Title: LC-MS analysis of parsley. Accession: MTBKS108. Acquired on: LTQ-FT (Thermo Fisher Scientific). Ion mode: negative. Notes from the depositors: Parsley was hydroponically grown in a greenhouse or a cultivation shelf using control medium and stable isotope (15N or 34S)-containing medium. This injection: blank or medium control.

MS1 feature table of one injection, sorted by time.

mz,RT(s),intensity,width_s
921.2487,3864,1.0e3,34
614.1857,3867,2.4e3,20
690.9577,3867,2.1e3,9
391.2883,3867,1.2e3,72
502.5176,3867,1.1e3,11
325.1629,3867,8.5e2,17
425.2075,3867,8.3e2,26
467.2316,3870,1.3e3,120
493.1294,3870,1.1e3,26
482.4277,3876,1.1e3,32
389.2723,3876,8.7e2,54
789.6509,3879,1.4e3,71
345.4775,3879,1.1e3,29
368.5103,3879,1.1e3,32
394.8323,3879,8.7e2,29
425.2009,3879,8.0e2,60
325.1559,3879,8.0e2,40
488.1340,3879,7.2e2,40
614.1658,3881,2.3e3,63
345.4734,3881,9.2e2,66
221.8423,3884,9.6e2,54
389.2362,3884,8.7e2,112
275.1683,3887,1.9e3,51
407.2832,3890,1.4e3,71
325.1464,3890,7.3e2,14
502.4902,3893,1.1e3,20
745.5471,3893,8.5e2,509
789.6366,3896,1.6e3,46
325.1523,3896,1.0e3,54
921.2346,3896,1.0e3,29
527.0758,3896,7.3e2,157
421.2625,3901,2.5e3,60
552.7501,3901,1.9e3,63
518.0924,3901,1.3e3,54
520.7178,3904,1.5e3,1065
403.2156,3904,8.9e2,152
219.8456,3907,1.2e3,109
520.0851,3907,1.2e3,37
611.6086,3907,1.0e3,63
371.2257,3907,8.8e2,46
747.8709,3910,7.6e2,54
491.1331,3913,1.5e3,48
614.1833,3916,2.5e3,20
1381.8783,3916,1.5e3,34
502.5147,3916,1.1e3,20
359.2619,3916,9.1e2,34
345.4815,3916,8.8e2,26
425.2067,3916,7.4e2,26
552.7651,3918,1.8e3,34
449.2211,3918,1.0e3,205
325.1595,3918,8.1e2,37
454.1523,3918,7.9e2,54
423.2232,3918,7.8e2,23
552.7397,3921,1.9e3,23
1129.4229,3921,1.1e3,226
520.0908,3921,1.0e3,135
522.2294,3921,7.7e2,14
594.9629,3924,9.8e2,43
1107.6465,3924,7.5e2,26
1381.8159,3927,1.7e3,20
963.5446,3927,8.2e2,97
345.4674,3930,1.1e3,29
957.1342,3930,8.7e2,97
425.1888,3930,8.3e2,20
394.8200,3930,7.3e2,26
614.1456,3936,1.6e3,9
570.1981,3936,8.9e2,111
375.2568,3936,7.3e2,37
690.9252,3938,2.5e3,34
552.7437,3938,2.1e3,34
491.1330,3938,1.4e3,54
921.2268,3938,1.2e3,28
353.2152,3938,7.6e2,20
493.1301,3941,1.5e3,80
544.9662,3941,8.6e2,80
421.2625,3950,2.2e3,49
921.2800,3950,1.0e3,23
345.4843,3950,8.0e2,40
520.0870,3953,8.9e2,65
345.4771,3956,9.1e2,34
325.1577,3956,8.7e2,57
789.6550,3958,1.5e3,17
425.2050,3958,7.3e2,45
368.5119,3961,1.2e3,17
921.2607,3961,1.2e3,37
345.4802,3961,9.4e2,42
403.2519,3967,2.3e3,91
690.9655,3967,2.1e3,11
789.6693,3967,1.6e3,34
317.2152,3967,1.4e3,20
417.2126,3967,9.8e2,17
1105.5233,3970,1.6e3,34
1107.3830,3970,9.3e2,17
614.1782,3973,2.5e3,22
690.9514,3973,2.3e3,37
552.7715,3973,1.6e3,40
333.2099,3973,8.8e2,48
368.5151,3973,8.2e2,37
421.2625,3976,2.6e3,28
614.1883,3976,2.4e3,23
